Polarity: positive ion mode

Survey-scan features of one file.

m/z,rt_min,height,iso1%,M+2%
734.659,16.09,2.2e1,-,-
685.588,16.09,2.0e1,-,-
500.473,16.09,1.9e1,-,-
215.116,16.09,1.9e1,-,-
733.667,16.09,1.7e1,-,-
182.186,16.10,2.5e1,-,-
571.541,16.10,1.7e1,-,-
142.987,16.10,1.2e1,-,-
624.581,16.11,6.4e1,-,-
644.558,16.11,6.3e1,-,-
536.481,16.11,5.7e1,-,-
508.442,16.11,4.6e1,-,-
635.583,16.11,4.0e1,-,-
692.636,16.11,3.3e1,-,-
621.382,16.11,1.8e1,-,-
582.544,16.12,7.6e1,-,-
562.489,16.12,7.5e1,-,-
144.982,16.12,6.3e1,-,-
581.531,16.12,5.2e1,-,-
674.603,16.12,4.5e1,50,-
603.512,16.12,3.9e1,-,-
553.511,16.12,3.8e1,-,-
413.250,16.12,3.5e1,-,-
554.529,16.13,7.1e1,40,-
610.569,16.13,5.4e1,-,-
551.485,16.13,4.2e1,-,-
470.444,16.13,2.2e1,-,-
744.648,16.13,1.8e1,-,-
301.132,16.13,1.6e1,-,-
735.614,16.13,1.4e1,-,-
590.512,16.13,7.3e1,-,-
678.628,16.13,5.2e1,-,-
591.507,16.13,4.9e1,-,-
546.466,16.13,3.6e1,52,-
575.492,16.13,3.6e1,-,-
112.521,16.13,2.0e1,-,-
621.558,16.14,6.2e1,-,-
588.500,16.14,5.5e1,-,-
628.529,16.14,4.2e1,-,-
649.593,16.14,4.2e1,-,-
512.482,16.14,4.0e1,-,-
629.515,16.14,3.0e1,-,-
413.237,16.14,3.0e1,-,-
677.604,16.14,3.0e1,-,-
673.593,16.14,2.9e1,-,-
724.634,16.14,2.0e1,-,-
536.471,16.15,5.9e1,44,-
652.605,16.15,5.3e1,-,-
690.616,16.15,4.9e1,-,-
510.465,16.15,4.3e1,-,-
140.996,16.15,3.9e1,-,-
670.578,16.15,3.5e1,-,-
520.454,16.15,3.2e1,-,-
657.563,16.15,2.8e1,-,-
573.467,16.15,2.6e1,-,-
668.550,16.15,2.6e1,-,-
613.473,16.15,2.1e1,-,-
186.150,16.15,1.4e1,-,-
632.564,16.16,6.0e1,-,-
548.480,16.16,5.4e1,-,-
607.542,16.16,4.7e1,-,-
684.580,16.16,2.9e1,-,-
532.437,16.16,2.3e1,-,-
158.964,16.16,2.2e1,-,-
698.586,16.16,2.2e1,-,-
527.488,16.16,1.8e1,-,-
667.533,16.16,1.8e1,-,-
645.554,16.17,3.8e1,-,-
228.194,16.17,2.5e1,-,-
358.290,16.18,5.3e1,-,-
595.554,16.18,5.2e1,-,-
535.448,16.18,2.4e1,-,-
641.517,16.18,2.3e1,-,-
198.178,16.18,2.1e1,-,-
383.261,16.18,1.7e1,-,-
646.567,16.18,6.9e1,-,-
524.472,16.18,5.9e1,-,-
672.584,16.18,5.7e1,-,-
609.566,16.18,5.5e1,-,-
534.462,16.18,4.6e1,-,-
671.584,16.18,3.9e1,-,-
226.948,16.18,3.0e1,-,-
273.153,16.18,2.9e1,-,-
655.552,16.18,2.1e1,-,-
129.987,16.18,2.1e1,-,-
145.956,16.18,2.1e1,-,-
652.624,16.19,4.4e1,58,-
600.508,16.19,4.0e1,-,-
143.962,16.19,3.4e1,-,-
584.547,16.19,3.0e1,-,-
494.428,16.19,2.7e1,-,-
728.640,16.19,2.1e1,-,-
759.638,16.19,1.4e1,-,-
636.586,16.20,7.6e1,-,-
550.486,16.20,6.5e1,-,-
602.511,16.20,6.0e1,-,-
540.498,16.20,5.2e1,-,-
623.574,16.20,4.6e1,-,-
553.502,16.20,4.4e1,-,-
589.501,16.20,4.1e1,-,-
